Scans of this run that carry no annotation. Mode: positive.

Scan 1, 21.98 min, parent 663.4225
341.2086 = 100;
342.2160 = 63;
313.1773 = 46;
359.2177 = 16;
327.1928 = 13;
249.1849 = 10;
331.1892 = 9;
357.1671 = 8;
314.1882 = 7;
299.1634 = 5;
241.1574 = 5;
300.1707 = 4;
89.0594 = 2;
98.0041 = 2;
139.0512 = 2;
633.2379 = 2;
339.2549 = 2;
495.2783 = 2;
91.0324 = 2;
352.4297 = 2;
466.3799 = 2;
108.0875 = 2

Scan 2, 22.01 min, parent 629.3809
292.1998 = 100;
543.3444 = 69;
555.3087 = 33;
587.3519 = 28;
410.2063 = 20;
544.3480 = 19;
249.1938 = 16;
368.1585 = 14;
293.2033 = 14;
597.3735 = 12;
588.3556 = 9;
569.5005 = 9;
556.3138 = 9;
573.3268 = 7;
323.1627 = 6;
569.3422 = 5;
531.2843 = 5;
118.1223 = 4;
511.3258 = 4;
411.2147 = 4;
598.3734 = 4;
341.1749 = 4

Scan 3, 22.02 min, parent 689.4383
249.1850 = 100;
571.3768 = 87;
440.2527 = 41;
353.2096 = 35;
339.1902 = 31;
354.2169 = 30;
615.3896 = 23;
555.3249 = 19;
325.1430 = 12;
339.1583 = 12;
529.3418 = 11;
441.2675 = 11;
295.2052 = 10;
363.2188 = 9;
485.3491 = 8;
600.4590 = 6;
155.8877 = 6;
486.2246 = 6;
371.2238 = 6;
178.7999 = 5;
398.2135 = 5;
155.8566 = 5

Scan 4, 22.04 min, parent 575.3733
487.3207 = 100;
515.3154 = 65;
459.2532 = 15;
455.3348 = 13;
487.2624 = 6;
487.2329 = 5;
515.2535 = 5;
383.2820 = 3;
271.0964 = 2

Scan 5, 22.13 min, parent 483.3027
371.1773 = 100;
427.2399 = 33;
315.1154 = 20;
198.9647 = 8;
327.0882 = 8;
242.9548 = 7;
355.0828 = 7;
57.0695 = 5;
371.0822 = 4;
427.8454 = 2;
152.0584 = 2;
396.3454 = 2;
85.9074 = 2;
166.9300 = 2

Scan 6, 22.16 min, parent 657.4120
555.3083 = 100;
571.3760 = 88;
438.2376 = 61;
529.3295 = 48;
615.3873 = 46;
396.1906 = 39;
556.3109 = 35;
572.3798 = 32;
351.1935 = 30;
597.3571 = 28;
530.3328 = 18;
616.3927 = 16;
352.1994 = 15;
439.2414 = 14;
309.1463 = 13;
369.2038 = 12;
598.3785 = 10;
483.3239 = 9;
527.3108 = 8;
555.2398 = 8;
511.3167 = 8;
397.1952 = 8

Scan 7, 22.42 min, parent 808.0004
175.9882 = 100;
319.9333 = 83;
543.9602 = 79;
359.9462 = 72;
563.9682 = 65;
299.9272 = 58;
431.9472 = 56;
676.0078 = 55;
245.9369 = 52;
451.9537 = 52;
339.9393 = 42;
236.9600 = 41;
411.9408 = 37;
471.9591 = 37;
523.9536 = 36;
254.9715 = 31;
348.9731 = 31;
328.9678 = 30;
173.9925 = 27;
656.0024 = 26;
234.9639 = 25;
92.0304 = 25

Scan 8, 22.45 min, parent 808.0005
175.9884 = 100;
319.9335 = 96;
543.9781 = 87;
359.9464 = 72;
299.9277 = 69;
451.9534 = 63;
431.9476 = 62;
563.9866 = 59;
676.0123 = 59;
245.9367 = 56;
523.9555 = 46;
339.9403 = 46;
471.9596 = 41;
411.9403 = 41;
328.9676 = 37;
348.9736 = 37;
254.9708 = 36;
236.9605 = 32;
317.9388 = 31;
173.9927 = 27;
234.9645 = 26;
388.9859 = 26

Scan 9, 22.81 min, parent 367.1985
255.0733 = 100;
367.1986 = 97;
142.9481 = 79;
124.9374 = 61;
361.7097 = 5;
346.8073 = 5;
83.8837 = 5;
93.9682 = 4;
61.8983 = 4;
77.9044 = 4;
125.8754 = 4;
71.0794 = 4;
109.1219 = 4

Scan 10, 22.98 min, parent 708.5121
495.2657 = 100;
439.2032 = 30;
551.3291 = 21;
227.2006 = 9;
383.1396 = 7;
227.9365 = 2;
227.1810 = 2

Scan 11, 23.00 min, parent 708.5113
495.2654 = 100;
439.2025 = 38;
551.3455 = 21;
253.8316 = 4;
383.1418 = 4;
370.6580 = 4;
192.1210 = 4;
61.8912 = 3;
190.1315 = 3;
107.0792 = 3

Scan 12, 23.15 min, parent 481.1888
198.9647 = 100;
325.0691 = 72;
355.0796 = 65;
311.0897 = 61;
242.9547 = 27;
369.0587 = 25;
481.1847 = 19;
224.9427 = 6;
62.9811 = 5;
216.9747 = 4;
127.1113 = 3

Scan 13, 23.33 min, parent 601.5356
569.5024 = 100;
264.1935 = 66;
570.5238 = 15;
433.2712 = 8;
360.3237 = 7;
133.1072 = 5;
251.0167 = 5;
95.0723 = 5;
174.1836 = 5;
56.0006 = 4;
93.0948 = 4;
79.9984 = 4

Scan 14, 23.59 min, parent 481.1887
369.0593 = 100;
481.1855 = 49;
242.9549 = 43;
198.9640 = 30;
355.0801 = 24;
224.9447 = 21;
311.0912 = 20;
287.0871 = 9;
345.1335 = 8;
159.0754 = 7;
193.9481 = 5;
403.8043 = 5;
204.9926 = 4;
68.0791 = 4;
114.9570 = 4;
389.7031 = 4

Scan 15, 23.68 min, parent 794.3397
153.0698 = 100;
423.0199 = 73;
441.0303 = 70;
421.0416 = 63;
345.0097 = 47;
152.0618 = 32;
167.0849 = 32;
288.9692 = 28;
405.0103 = 27;
463.0882 = 25;
459.0416 = 22;
268.9785 = 19;
369.0486 = 17;
365.0031 = 14;
346.9921 = 14;
286.9899 = 12;
387.0605 = 11;
91.0541 = 10;
165.0696 = 8;
272.9736 = 8;
439.0547 = 8;
745.6866 = 6

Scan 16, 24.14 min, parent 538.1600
301.0594 = 100;
299.0620 = 82;
167.0555 = 56;
300.0625 = 40;
91.0572 = 30;
346.9742 = 29;
149.0450 = 16;
169.0521 = 14;
361.0270 = 12;
344.9745 = 11;
345.9767 = 10;
239.0951 = 10;
168.0555 = 9;
241.0921 = 7;
417.0350 = 6;
225.0436 = 6;
283.0526 = 5;
223.0640 = 5;
359.0290 = 4;
151.0415 = 4;
285.0295 = 4;
281.0510 = 4

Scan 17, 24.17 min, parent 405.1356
133.9746 = 100;
115.9639 = 76;
145.0157 = 31;
231.9419 = 28;
155.9953 = 21;
213.9314 = 17;
156.9906 = 14;
211.0991 = 13;
173.0471 = 12;
143.0000 = 11;
161.0106 = 10;
128.0005 = 9;
155.0366 = 8;
241.1099 = 8;
140.0002 = 8;
130.9999 = 7;
158.0109 = 6;
181.0522 = 6;
163.0265 = 6;
159.0315 = 5;
171.0312 = 5;
168.0317 = 5

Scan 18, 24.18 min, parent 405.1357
133.9748 = 100;
115.9641 = 77;
145.0159 = 30;
231.9423 = 28;
155.9955 = 20;
213.9316 = 16;
211.0993 = 15;
156.9909 = 15;
173.0473 = 14;
143.0003 = 11;
161.0108 = 10;
241.1097 = 10;
155.0367 = 9;
128.0005 = 9;
131.0003 = 9;
181.0526 = 7;
140.0004 = 7;
163.0263 = 6;
159.0316 = 5;
168.0322 = 5;
154.0163 = 4;
158.0109 = 4

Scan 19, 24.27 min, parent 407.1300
135.9700 = 100;
117.9594 = 68;
147.0111 = 30;
233.9375 = 26;
157.9907 = 20;
133.9747 = 18;
215.9268 = 15;
158.9859 = 15;
213.0946 = 13;
175.0424 = 13;
144.9956 = 11;
115.9639 = 11;
132.9956 = 10;
243.1064 = 9;
163.0058 = 9;
129.9960 = 8;
173.0264 = 8;
157.0321 = 7;
141.9959 = 6;
165.0213 = 6;
170.0270 = 6;
161.0266 = 6

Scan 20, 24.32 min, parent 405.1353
133.9747 = 100;
115.9640 = 70;
145.0159 = 29;
231.9423 = 26;
155.9957 = 20;
213.9317 = 16;
156.9907 = 14;
211.0993 = 14;
173.0472 = 12;
143.0002 = 11;
241.1098 = 8;
128.0007 = 8;
155.0367 = 8;
161.0110 = 7;
131.0002 = 7;
163.0263 = 7;
181.0524 = 6;
140.0002 = 6;
158.0113 = 6;
159.0314 = 5;
171.0316 = 5;
168.0320 = 5

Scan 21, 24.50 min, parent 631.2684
343.1314 = 100;
311.1262 = 25;
142.9386 = 11;
361.1415 = 6

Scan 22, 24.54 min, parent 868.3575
229.0679 = 100;
169.0678 = 49;
153.0699 = 38;
344.9798 = 34;
421.0093 = 31;
345.0148 = 31;
247.0780 = 25;
227.0885 = 17;
346.9578 = 17;
152.0617 = 17;
245.1012 = 14;
495.0707 = 12;
167.0529 = 12;
403.0055 = 12;
419.0369 = 11;
401.0260 = 11;
285.0123 = 11;
193.1052 = 11;
177.0733 = 11;
195.0843 = 10;
171.0812 = 10;
439.0286 = 10

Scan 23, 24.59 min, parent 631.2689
343.1314 = 100;
311.1265 = 24;
142.9387 = 11;
361.1428 = 8

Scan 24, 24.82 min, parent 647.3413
527.3924 = 100;
343.1325 = 15;
357.1521 = 13;
345.1337 = 11;
358.1550 = 10;
142.9389 = 7;
359.1528 = 6;
347.2907 = 5;
567.4015 = 4;
313.1219 = 4;
144.9346 = 4;
399.2758 = 4;
496.4599 = 4;
263.7041 = 4;
124.9513 = 4;
100.0327 = 4;
494.1204 = 4;
231.8858 = 4;
273.1582 = 3;
144.0607 = 3;
383.2833 = 3;
324.7422 = 3

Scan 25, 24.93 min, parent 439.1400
234.0711 = 100;
221.0637 = 90;
434.1314 = 49;
313.0210 = 36;
233.0638 = 35;
220.0548 = 33;
235.0785 = 32;
195.0113 = 29;
411.1149 = 28;
248.0867 = 24;
219.0480 = 21;
232.0752 = 20;
301.0222 = 20;
275.1116 = 18;
276.1188 = 17;
219.0677 = 15;
355.0717 = 15;
416.1280 = 14;
341.0561 = 13;
193.0320 = 13;
207.0474 = 13;
327.0385 = 13

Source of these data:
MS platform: Q Exactive
Study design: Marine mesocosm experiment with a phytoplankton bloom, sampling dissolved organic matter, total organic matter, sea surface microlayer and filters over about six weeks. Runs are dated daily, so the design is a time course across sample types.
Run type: blank
Study: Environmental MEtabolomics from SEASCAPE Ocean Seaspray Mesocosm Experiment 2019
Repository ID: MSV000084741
